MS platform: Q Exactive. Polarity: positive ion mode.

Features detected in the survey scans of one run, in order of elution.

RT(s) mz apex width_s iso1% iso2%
325 284.098 2.6e5 27 - -
325 208.064 2.3e5 84 - -
325 266.088 1.6e5 76 - -
325 127.057 9.4e4 19 - -
325 115.062 7.0e4 13 - -
327 193.090 7.7e4 49 - -
327 287.087 5.2e4 24 - -
327 282.982 4.8e4 13 - -
327 143.057 4.8e4 15 - -
327 163.076 4.6e4 7 - -
328 130.086 8.7e4 54 - -
328 199.071 6.0e4 22 - -
328 540.174 5.8e4 31 - -
330 559.190 8.1e4 52 - -
330 490.155 6.2e4 16 - -
330 210.079 5.1e4 16 - -
330 157.170 5.1e4 19 - -
330 496.146 4.8e4 18 - -
330 189.114 4.3e4 24 - -
330 722.309 3.9e4 15 - -
331 234.077 2.0e5 78 - -
331 128.059 1.6e5 25 - -
331 86.099 1.1e5 16 - -
331 262.159 9.6e4 37 - -
331 105.954 5.7e4 60 - -
331 131.163 5.2e4 13 - -
331 694.314 4.9e4 13 - -
331 454.172 4.1e4 16 - -
333 556.204 2.7e5 48 26 -
333 264.107 2.6e5 31 - -
333 555.207 7.2e4 39 - -
333 116.045 4.5e4 22 - -
334 609.226 1.6e5 57 - -
334 232.093 6.1e4 46 - -
334 125.090 5.5e4 36 - -
334 687.297 5.1e4 15 - -
334 619.235 4.6e4 12 - -
336 602.210 3.7e5 55 28 -
336 740.321 1.9e5 22 - -
336 127.073 1.2e5 22 - -
336 189.051 9.9e4 40 - -
336 554.152 7.6e4 27 - -
336 123.040 6.0e4 66 - -
336 74.060 5.1e4 39 - -
336 739.323 4.2e4 7 - -
336 160.061 4.2e4 39 - -
336 631.208 4.2e4 15 - -
337 570.183 3.8e5 55 33 -
337 311.167 3.8e5 28 - -
337 268.172 3.2e5 39 - -
337 733.303 2.1e5 42 32 -
337 370.233 1.9e5 54 23 -
337 401.187 1.9e5 27 - -
337 163.079 1.7e5 31 - -
337 577.200 1.5e5 52 - -
337 186.076 1.5e5 136 - -
337 190.082 1.4e5 19 - -
337 726.305 1.2e5 21 - -
337 468.134 1.1e5 40 - -
337 259.092 1.1e5 43 - -
337 145.050 1.1e5 36 - -
337 563.221 1.0e5 48 - -
337 569.185 9.3e4 31 - -
337 270.148 7.1e4 57 - -
337 732.307 6.8e4 25 - -
337 280.136 5.2e4 30 - -
337 128.143 4.8e4 18 - -
337 471.031 4.7e4 15 - -
339 496.183 2.6e5 57 - -
339 132.108 2.0e5 21 - -
339 482.167 9.5e4 22 - -
339 719.287 9.1e4 28 - -
339 601.213 7.4e4 55 - -
339 152.071 5.8e4 19 - -
339 236.113 5.0e4 22 - -
340 130.159 4.4e5 40 - -
340 503.200 1.0e5 60 - -
340 140.125 8.1e4 25 - -
340 85.040 7.0e4 54 - -
342 394.170 4.1e5 27 - -
342 245.065 3.9e5 34 - -
342 427.167 2.2e5 66 - -
342 338.155 1.3e5 24 - -
342 132.143 1.3e5 19 - -
342 377.250 8.0e4 54 - -
342 610.175 7.3e4 58 - -
342 132.112 4.9e4 13 - -
342 347.060 4.8e4 25 - -
343 228.232 4.2e4 28 - -
345 354.139 1.3e5 28 - -
345 262.092 1.1e5 81 - -
345 345.172 6.2e4 12 - -
345 99.055 6.2e4 60 - -
345 200.165 4.8e4 18 - -
346 510.162 2.4e5 24 - -
346 173.129 2.3e5 58 - -
346 478.155 1.4e5 46 - -
346 368.099 1.2e5 31 - -
346 246.145 1.0e5 63 - -
346 176.139 9.4e4 60 - -
